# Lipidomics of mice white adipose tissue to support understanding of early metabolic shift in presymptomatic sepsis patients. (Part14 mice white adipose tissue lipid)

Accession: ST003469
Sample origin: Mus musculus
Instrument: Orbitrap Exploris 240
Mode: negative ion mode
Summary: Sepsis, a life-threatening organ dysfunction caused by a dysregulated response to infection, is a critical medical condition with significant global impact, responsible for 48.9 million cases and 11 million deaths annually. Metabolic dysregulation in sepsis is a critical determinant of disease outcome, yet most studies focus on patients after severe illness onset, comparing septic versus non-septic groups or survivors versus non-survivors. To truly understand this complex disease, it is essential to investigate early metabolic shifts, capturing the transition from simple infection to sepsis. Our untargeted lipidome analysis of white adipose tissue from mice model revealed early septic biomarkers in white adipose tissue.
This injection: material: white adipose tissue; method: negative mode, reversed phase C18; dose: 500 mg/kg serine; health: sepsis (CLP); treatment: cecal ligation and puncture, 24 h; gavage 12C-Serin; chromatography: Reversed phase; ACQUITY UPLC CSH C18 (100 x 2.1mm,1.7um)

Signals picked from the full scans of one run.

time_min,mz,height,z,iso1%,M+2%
1.85,626.002,8.0e5,1,52,74
1.85,655.060,2.4e5,1,45,40
1.85,665.954,1.5e5,1,56,39
1.85,681.096,1.2e5,1,49,-
1.86,636.031,5.5e5,1,50,43
1.86,673.986,2.3e5,1,63,84
1.86,710.049,1.5e5,1,46,-
1.87,651.107,3.1e5,1,50,-
1.87,653.082,2.6e5,1,51,-
1.87,684.015,1.9e5,1,47,51
1.87,573.091,1.7e5,1,53,50
1.88,449.043,9.3e5,1,36,22
1.88,357.014,7.7e5,1,28,19
1.88,448.087,7.5e5,1,24,61
1.88,521.082,5.8e5,1,49,28
1.88,567.088,5.2e5,1,49,31
1.88,371.066,4.2e5,1,26,14
1.88,297.047,2.2e5,1,20,-
1.88,231.918,1.3e5,-,-,-
1.88,519.104,1.2e5,1,52,-
1.88,493.069,1.2e5,-,-,-
1.89,442.052,4.4e5,1,20,-
1.89,406.145,3.9e5,1,29,-
1.89,300.026,3.8e5,-,-,-
1.89,301.023,2.5e5,-,-,-
1.89,277.217,2.5e5,1,27,-
1.89,439.192,2.4e5,1,33,-
1.89,489.174,2.4e5,1,31,-
1.89,498.070,2.2e5,1,22,64
1.89,468.145,2.2e5,1,27,-
1.89,377.142,2.1e5,-,-,-
1.89,462.139,2.1e5,1,28,55
1.89,458.116,2.1e5,1,21,34
1.89,396.116,2.0e5,1,32,31
1.89,219.892,1.8e5,-,-,-
1.89,421.226,1.8e5,-,-,-
1.89,221.889,1.6e5,-,-,-
1.90,229.920,1.9e5,-,-,-
1.90,523.061,1.7e5,1,43,33
1.90,239.949,1.7e5,-,-,-
1.91,666.005,2.6e5,-,-,-
1.94,568.362,1.0e6,1,32,6
1.94,261.892,1.5e5,-,-,-
1.94,257.819,1.5e5,-,-,-
1.94,502.137,1.4e5,-,-,-
1.96,219.845,6.3e5,-,-,-
1.97,299.002,2.1e5,-,-,-
1.97,303.939,1.2e5,-,-,-
1.98,596.010,9.1e5,1,41,59
1.98,577.085,8.2e5,1,48,40
1.98,655.976,5.9e5,1,50,71
1.98,606.038,4.1e5,1,41,-
1.98,645.948,2.9e5,1,54,87
1.98,204.974,1.5e5,-,-,-
1.99,637.052,5.5e5,1,50,36
1.99,585.981,4.4e5,1,53,78
2.01,697.974,1.0e6,1,57,52
2.01,695.976,8.9e5,1,59,-
2.01,371.066,7.8e5,1,33,-
2.01,299.026,7.5e5,1,15,21
2.01,683.005,5.6e5,1,62,70
2.01,203.074,4.3e5,-,-,-
2.01,738.016,3.3e5,1,43,66
2.01,693.034,3.2e5,1,65,-
2.01,677.024,2.3e5,-,-,-
2.01,253.772,1.7e5,-,-,-
2.02,203.087,1.0e6,-,-,-
2.02,720.010,9.5e5,1,60,71
2.02,730.039,8.4e5,1,49,38
2.02,658.004,6.5e5,1,41,-
2.02,1122.193,6.4e5,1,84,-
2.02,701.086,5.5e5,1,69,48
2.02,669.034,4.5e5,-,-,-
2.02,635.059,4.0e5,1,53,-
2.02,299.044,4.0e5,-,-,-
2.02,625.105,3.8e5,1,59,-
2.02,667.116,3.5e5,1,52,47
2.02,666.062,3.3e5,-,-,-
2.02,201.071,3.1e5,-,-,-
2.02,1158.169,2.7e5,1,103,-
2.02,704.006,2.5e5,-,-,-
2.02,606.140,2.4e5,-,-,-
2.02,570.846,2.2e5,-,-,-
2.02,694.110,2.2e5,-,-,-
2.02,255.770,2.2e5,-,-,-
2.02,359.083,2.0e5,-,-,-
2.02,227.493,1.8e5,-,-,-
2.02,1185.169,1.7e5,-,-,-
2.02,679.026,1.7e5,-,-,-
2.02,626.031,1.6e5,-,-,-
2.03,607.137,1.2e6,1,41,30
2.03,695.109,5.7e5,1,50,41
2.03,664.061,4.4e5,-,-,-
2.03,719.091,4.2e5,1,54,65
2.03,298.047,4.1e5,-,-,-
2.03,623.108,3.8e5,-,-,-
2.03,748.044,3.2e5,1,69,52
2.03,706.006,3.2e5,1,42,-
2.03,560.134,2.9e5,-,-,-
2.03,285.065,2.7e5,-,-,-
2.03,624.110,2.6e5,-,-,-
2.03,625.030,2.2e5,-,-,-
2.03,618.057,1.9e5,-,-,-
2.03,681.026,1.7e5,-,-,-
2.03,579.142,1.5e5,-,-,-
2.03,447.063,1.4e5,-,-,-
2.03,627.028,1.3e5,-,-,-
2.04,678.062,4.7e5,1,63,-
2.04,724.006,2.1e5,-,-,-
2.04,697.047,1.9e5,1,65,-
2.04,716.033,1.7e5,-,-,-
2.04,689.015,1.5e5,-,-,-
2.05,668.032,6.6e5,-,-,-
2.05,933.336,6.1e5,1,78,61
2.05,693.135,3.5e5,-,-,-
2.05,615.119,2.8e5,1,54,65
2.05,676.023,2.5e5,-,-,-
2.05,457.191,2.1e5,-,-,-
2.05,715.034,1.5e5,-,-,-
2.05,431.032,1.3e5,-,-,-
2.06,488.074,7.6e5,1,25,80
2.06,952.263,6.6e5,1,76,90
2.06,962.291,5.5e5,1,84,73
2.06,889.368,3.4e5,1,87,58
2.06,492.069,2.2e5,-,-,-
2.06,283.243,1.7e5,-,-,-
2.06,587.148,1.6e5,-,-,-
2.06,873.398,1.6e5,-,-,-
2.06,433.012,1.5e5,-,-,-
2.07,833.306,2.1e5,-,-,-
2.07,595.102,2.0e5,1,51,-
2.07,417.243,1.9e5,-,-,-
2.07,498.103,1.7e5,-,-,-
2.07,500.100,1.6e5,-,-,-
2.07,762.057,1.4e5,-,-,-
2.07,650.089,1.4e5,-,-,-
2.07,518.161,1.3e5,-,-,-
2.09,464.163,7.0e5,1,24,30
2.09,474.192,4.5e5,1,36,-
2.09,445.238,3.5e5,-,-,-
2.09,852.232,2.6e5,1,67,83
2.09,862.259,2.0e5,1,54,-
2.09,458.128,1.9e5,-,-,-
2.09,649.089,1.9e5,-,-,-
2.09,451.023,1.5e5,-,-,-
2.10,712.029,3.5e5,1,61,58
2.10,727.104,2.2e5,1,69,-
2.11,702.000,2.5e5,1,59,-
2.11,299.002,1.9e5,-,-,-
2.12,655.977,1.7e5,1,40,52
2.13,219.845,5.3e5,-,-,-
2.13,577.084,4.2e5,1,45,33
2.13,596.010,4.0e5,1,49,65
2.13,221.842,3.5e5,-,-,-
2.13,207.837,3.3e5,-,-,-
2.13,205.840,3.1e5,-,-,-
2.13,341.049,2.2e5,-,-,-
2.13,585.981,2.0e5,1,38,81
2.13,217.866,1.9e5,-,-,-
2.13,606.038,1.7e5,-,-,-
2.13,229.874,1.6e5,-,-,-
2.14,210.950,5.6e5,-,-,-
2.14,256.955,4.5e5,-,-,-
2.14,215.868,3.0e5,-,-,-
2.14,229.920,1.6e5,-,-,-
2.15,494.105,6.3e5,1,27,12
2.15,493.242,2.4e5,1,28,-
2.15,225.897,1.7e5,-,-,-
2.15,239.949,1.6e5,-,-,-
2.15,502.137,1.3e5,-,-,-
2.16,671.099,7.5e5,1,62,56
2.16,523.061,5.1e5,1,50,35
2.16,458.128,4.9e5,1,21,-
2.16,452.139,3.0e5,-,-,-
2.16,477.141,1.5e5,-,-,-
2.16,513.117,1.4e5,-,-,-
2.17,595.101,9.5e5,1,62,34
2.17,734.107,1.4e5,1,38,-
2.18,672.137,5.0e5,1,23,-
2.18,542.179,3.5e5,-,-,-
2.18,293.179,3.1e5,-,-,-
2.18,353.200,1.7e5,-,-,-
2.18,620.123,1.7e5,1,30,-
2.20,752.510,1.1e6,1,41,9
2.20,421.226,1.1e6,1,25,-
2.20,339.200,9.7e5,1,20,-
2.20,735.520,9.0e5,1,42,12
2.20,297.153,8.6e5,1,18,-
2.20,474.192,8.5e5,1,26,-
2.20,265.148,6.2e5,1,13,-
2.20,277.184,4.5e5,1,17,-
2.20,291.200,3.9e5,1,12,-
2.20,429.195,3.6e5,1,32,-
2.20,365.246,3.5e5,1,27,41
2.20,683.504,3.3e5,1,34,-
2.20,1358.056,3.3e5,1,81,38
2.20,320.886,3.2e5,-,-,-
2.20,495.221,3.0e5,1,24,-
2.20,372.901,2.9e5,-,-,-
2.20,787.427,2.8e5,1,31,40
2.20,248.900,2.5e5,-,-,-
2.20,785.426,2.4e5,1,74,-
2.20,309.174,2.4e5,-,-,-
2.20,305.216,2.3e5,-,-,-
2.20,725.494,2.3e5,1,56,42
2.20,353.142,2.1e5,1,21,-
2.20,734.522,2.1e5,-,-,-
2.20,724.458,2.0e5,-,-,-
2.20,784.426,1.9e5,-,-,-
2.20,375.275,1.8e5,-,-,-
2.20,997.810,1.7e5,1,71,-
2.20,1357.055,1.6e5,-,-,-
2.20,343.994,1.5e5,-,-,-
2.20,711.077,1.4e5,-,-,-
2.20,513.133,1.4e5,-,-,-
2.20,781.426,1.4e5,-,-,-
2.20,316.887,1.3e5,-,-,-
2.20,779.065,1.3e5,-,-,-
2.20,337.205,1.3e5,-,-,-
2.20,949.436,1.3e5,-,-,-
2.21,604.150,5.5e5,1,31,-
2.21,373.045,4.6e5,1,21,18
2.21,253.217,4.6e5,1,22,-
2.21,440.889,4.3e5,-,-,-
2.21,429.266,2.8e5,-,-,-
2.21,751.514,2.7e5,-,-,-
2.21,434.309,2.3e5,-,-,-
2.21,649.108,1.8e5,-,-,-
2.21,740.124,1.8e5,1,36,-
2.21,310.870,1.8e5,-,-,-
2.21,378.918,1.7e5,-,-,-
2.21,456.862,1.4e5,-,-,-
2.21,378.858,1.3e5,-,-,-
2.22,513.226,1.9e5,-,-,-
2.22,655.066,1.4e5,1,58,-
2.23,417.244,4.6e5,1,26,-
2.23,803.396,3.5e5,1,69,69
2.23,807.393,1.3e5,-,-,-
2.24,801.399,3.1e5,1,73,-
2.24,477.141,2.2e5,-,-,-
2.24,439.097,1.8e5,-,-,-
2.24,415.191,1.6e5,-,-,-
2.24,437.212,1.6e5,-,-,-
2.24,441.094,1.4e5,-,-,-
2.24,437.100,1.4e5,-,-,-
2.24,433.190,1.2e5,-,-,-
2.25,494.105,6.1e5,1,21,18
2.25,458.127,5.8e5,1,26,-
2.25,465.207,4.3e5,1,25,-
2.25,203.087,3.9e5,-,-,-
2.25,300.026,3.9e5,-,-,-
2.25,452.139,3.6e5,-,-,-
2.25,474.103,3.2e5,1,36,60
2.25,414.059,3.1e5,-,-,-
2.25,431.033,2.9e5,1,36,26
2.25,301.023,2.8e5,-,-,-
2.25,1043.173,2.7e5,-,-,-
2.25,449.043,2.3e5,-,-,-
2.25,494.160,2.3e5,-,-,-
2.25,484.132,2.2e5,-,-,-
2.25,859.346,1.7e5,1,58,-
2.25,382.145,1.7e5,-,-,-
2.25,203.074,1.7e5,-,-,-
2.25,488.116,1.6e5,-,-,-
2.25,207.976,1.2e5,-,-,-
2.25,450.044,1.2e5,-,-,-
2.26,666.005,7.3e5,1,50,36
2.26,717.105,5.7e5,1,66,46
2.26,584.078,5.3e5,1,54,30
2.26,464.074,3.8e5,1,20,98
2.26,1045.172,1.4e5,1,83,-
2.26,517.241,1.4e5,-,-,-
2.26,231.917,1.3e5,-,-,-
2.27,655.976,7.2e5,1,59,71
2.27,484.306,4.9e5,1,28,-
2.27,468.068,1.2e5,-,-,-
2.27,489.246,1.2e5,-,-,-
2.28,637.048,5.3e5,1,61,38
2.28,707.076,5.0e5,1,58,76
2.28,680.058,2.4e5,1,62,-
2.28,416.056,2.2e5,-,-,-
2.28,591.119,1.4e5,-,-,-
2.28,599.059,1.4e5,-,-,-
2.29,785.092,9.5e5,1,70,-
2.29,816.021,6.3e5,1,63,52
2.29,734.095,4.8e5,1,63,44
2.29,221.025,3.4e5,-,-,-
2.29,537.114,3.3e5,1,43,23
2.29,645.947,3.1e5,1,36,70
2.29,573.090,2.4e5,1,44,43
2.29,493.242,2.3e5,1,33,-
2.29,217.866,2.0e5,-,-,-
2.29,225.897,1.9e5,-,-,-
2.29,239.949,1.5e5,-,-,-
2.30,651.105,1.1e6,1,52,19
2.30,672.005,1.0e6,1,54,71
2.30,805.993,7.4e5,1,64,87
2.30,682.035,7.4e5,1,32,27
2.30,219.845,5.6e5,-,-,-
2.30,787.067,5.0e5,1,68,61
2.30,221.842,3.6e5,-,-,-
2.30,215.869,3.5e5,-,-,-
2.30,660.001,2.5e5,1,57,-
2.30,701.982,2.1e5,1,54,73
2.30,691.953,1.8e5,1,49,94
2.30,229.920,1.6e5,-,-,-
2.30,600.109,1.4e5,1,53,38
2.30,261.892,1.3e5,-,-,-
2.32,653.080,8.6e5,1,59,30
2.32,210.950,5.6e5,-,-,-
2.32,256.955,4.8e5,-,-,-
2.32,663.973,3.0e5,1,45,-
2.32,207.837,2.9e5,-,-,-
2.32,683.058,2.8e5,1,37,40
2.32,661.979,2.5e5,1,48,-
2.32,341.049,2.0e5,-,-,-
2.32,480.150,2.0e5,1,28,61
2.32,299.002,1.9e5,-,-,-
2.32,795.964,1.8e5,1,72,94
2.32,502.138,1.3e5,-,-,-
2.32,516.128,1.2e5,-,-,-
2.33,205.840,2.9e5,-,-,-
2.35,583.986,6.9e5,-,-,-
2.35,645.073,3.3e5,-,-,-
2.35,234.761,2.3e5,-,-,-
2.36,549.090,9.8e5,1,39,50
2.36,594.014,9.4e5,1,55,-
2.36,608.987,7.7e5,-,-,-
2.36,645.992,6.2e5,1,57,78
2.37,533.117,8.4e5,-,-,-
2.38,203.074,8.2e5,-,-,-
2.39,223.028,1.1e6,-,-,-
2.39,551.147,7.9e5,1,52,-
2.39,201.071,7.1e5,-,-,-
2.39,229.921,5.8e5,-,-,-
2.39,227.494,5.2e5,-,-,-
2.40,684.338,1.1e6,1,48,77
2.40,291.200,7.8e5,-,-,-
2.40,454.098,4.6e5,-,-,-
2.40,320.886,3.5e5,-,-,-
2.40,310.931,2.5e5,-,-,-
2.41,694.366,1.2e6,1,51,38
2.41,265.148,1.1e6,-,-,-
2.41,938.630,1.1e6,-,-,-
2.41,474.184,1.0e6,-,-,-
2.41,277.184,1.0e6,-,-,-
2.41,413.213,9.9e5,-,-,-
2.41,484.213,9.8e5,-,-,-
2.41,249.978,9.7e5,-,-,-
2.41,398.132,8.9e5,-,-,-
2.41,909.677,7.9e5,-,-,-
2.41,502.085,7.3e5,-,-,-
2.41,293.179,5.4e5,-,-,-
2.41,288.936,5.2e5,-,-,-
2.41,221.889,4.8e5,-,-,-
2.41,217.865,4.7e5,-,-,-
2.41,658.390,4.6e5,-,-,-
2.41,647.447,4.4e5,-,-,-
2.41,231.932,4.1e5,-,-,-
2.41,726.427,4.0e5,-,-,-
2.41,772.383,3.8e5,1,64,-
2.43,507.159,8.4e5,-,-,-
2.43,235.926,8.2e5,-,-,-
2.43,521.083,7.7e5,-,-,-
2.43,239.949,7.0e5,-,-,-
2.43,215.869,6.8e5,-,-,-
2.43,305.216,3.9e5,-,-,-
2.44,731.066,7.8e5,1,66,57
2.44,491.189,6.4e5,-,-,-
2.44,225.897,5.7e5,-,-,-
2.44,231.917,4.3e5,-,-,-
2.44,299.026,4.1e5,-,-,-
2.44,378.918,2.4e5,-,-,-
2.44,227.894,2.1e5,-,-,-
2.45,313.078,5.8e5,-,-,-
2.45,709.073,5.4e5,-,-,-
2.45,737.094,2.6e5,-,-,-
2.45,297.047,2.4e5,-,-,-
2.46,415.093,6.3e5,-,-,-
2.46,599.059,5.3e5,1,52,-
2.46,707.075,5.1e5,-,-,-
2.46,408.161,4.4e5,-,-,-
2.46,571.111,2.8e5,-,-,-
2.46,524.112,1.9e5,-,-,-
2.46,711.070,1.6e5,-,-,-
2.47,785.092,4.2e5,1,66,-
2.47,652.044,3.3e5,-,-,-
2.47,816.021,2.0e5,1,63,-
2.47,736.094,1.8e5,-,-,-
2.47,491.090,1.8e5,-,-,-
2.47,577.108,1.4e5,-,-,-
2.48,623.090,5.7e5,1,50,30
2.48,805.993,2.2e5,1,62,94
2.49,596.010,5.6e5,1,39,73
2.49,651.103,5.1e5,-,-,-
2.49,577.084,4.6e5,1,52,29
2.49,680.057,3.8e5,1,55,36
2.49,642.015,3.4e5,1,48,63
2.49,631.986,1.6e5,-,-,-
2.49,633.983,1.5e5,-,-,-
